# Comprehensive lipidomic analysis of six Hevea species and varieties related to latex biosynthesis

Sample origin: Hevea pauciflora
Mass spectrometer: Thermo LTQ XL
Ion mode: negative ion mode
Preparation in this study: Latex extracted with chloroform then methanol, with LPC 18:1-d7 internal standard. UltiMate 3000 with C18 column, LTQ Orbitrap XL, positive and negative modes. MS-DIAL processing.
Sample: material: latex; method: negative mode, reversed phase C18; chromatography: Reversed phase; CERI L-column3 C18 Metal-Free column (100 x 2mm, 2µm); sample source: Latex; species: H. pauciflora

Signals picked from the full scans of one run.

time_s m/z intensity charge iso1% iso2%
1597 1093.8 9.7e3 1 75 -
1601 250.2 2.6e3 - - -
1605 1106.1 3.2e3 - - -
1605 792.2 2.8e3 - - -
1609 638.2 3.9e3 - - -
1616 503.1 2.0e3 - - -
1621 261.9 2.9e3 - - -
1621 263.9 1.9e3 - - -
1625 807.2 3.2e3 - - -
1636 1163.1 2.3e3 - - -
1640 1146.0 2.1e3 - - -
1644 219.8 2.9e3 - - -
1653 425.1 5.0e3 - - -
1653 221.9 2.4e3 - - -
1653 880.4 2.1e3 - - -
1657 249.1 1.6e4 - - -
1665 517.1 4.8e3 - - -
1665 729.2 2.0e3 - - -
1677 594.2 5.6e3 - - -
1682 1262.7 2.3e3 - - -
1686 1129.3 7.5e3 - - -
1686 233.2 6.7e3 - - -
1690 685.2 5.2e3 - - -
1694 806.2 9.7e3 1 30 -
1694 1146.0 2.7e3 - - -
1698 593.2 1.5e4 - - -
1698 263.9 2.9e3 - - -
1706 425.1 5.2e3 - - -
1706 715.2 3.9e3 - - -
1715 713.2 3.0e4 - - -
1723 219.8 2.7e3 - - -
1735 229.0 1.9e3 - - -
1739 790.2 1.7e4 1 29 -
1743 805.2 1.6e4 - - -
1743 881.2 1.6e4 - - -
1743 261.9 4.8e3 - - -
1743 944.2 2.6e3 - - -
1747 250.2 3.1e3 - - -
1751 1003.3 2.9e3 - - -
1751 503.1 2.5e3 - - -
1755 789.2 3.0e4 - - -
1755 882.2 1.0e4 - - -
1755 926.2 4.1e3 - - -
1766 714.2 1.5e4 - - -
1769 1078.3 4.0e3 - - -
1769 1262.7 2.3e3 - - -
1778 805.2 1.4e4 - - -
1778 1001.3 8.5e3 - - -
1782 1065.3 2.2e3 - - -
1786 593.2 1.5e4 - - -
1786 1077.3 5.1e3 - - -
1786 263.9 3.9e3 - - -
1786 1093.3 2.8e3 - - -
1790 226.9 4.6e3 - - -
1790 269.0 2.7e3 - - -
1794 485.3 1.1e4 - - -
1794 305.0 2.6e3 - - -
1798 249.1 1.7e4 1 11 -
1798 881.2 1.5e4 1 61 -
1798 406.0 2.8e3 - - -
1798 686.2 2.8e3 - - -
1802 1002.3 6.8e3 - - -
1811 715.2 4.1e3 - - -
1819 925.2 6.6e3 - - -
1823 581.0 2.8e3 - - -
1823 303.9 2.3e3 - - -
1827 233.1 6.2e3 - - -
1838 637.1 6.3e3 1 49 -
1838 219.8 2.8e3 - - -
1851 882.2 9.4e3 1 42 -
1851 852.2 2.5e3 - - -
1854 791.2 4.8e3 - - -
1854 944.2 2.8e3 - - -
1858 249.1 1.3e4 - - -
1858 485.3 2.8e3 - - -
1862 501.1 1.5e4 1 31 12
1862 1077.3 5.5e3 - - -
1862 306.9 2.9e3 - - -
1862 1146.0 2.2e3 - - -
1867 316.9 5.5e3 - - -
1867 1106.1 2.8e3 - - -
1877 250.1 2.3e3 - - -
1880 238.9 2.8e3 - - -
1880 452.9 2.8e3 - - -
1880 1262.7 2.6e3 - - -
1881 384.9 4.1e3 - - -
1882 316.9 6.7e3 - - -
1882 215.0 1.6e3 - - -
1887 249.1 1.5e4 - - -
1889 1146.0 2.6e3 - - -
1890 250.2 3.3e3 - - -
1894 543.1 3.9e3 - - -
1898 517.2 1.8e3 - - -
1899 1146.0 2.3e3 - - -
1902 642.1 2.4e3 - - -
1903 249.1 1.2e4 - - -
1903 233.2 6.5e3 - - -
1903 1106.1 2.8e3 - - -
1915 1146.0 2.6e3 - - -
1915 425.1 2.5e3 - - -
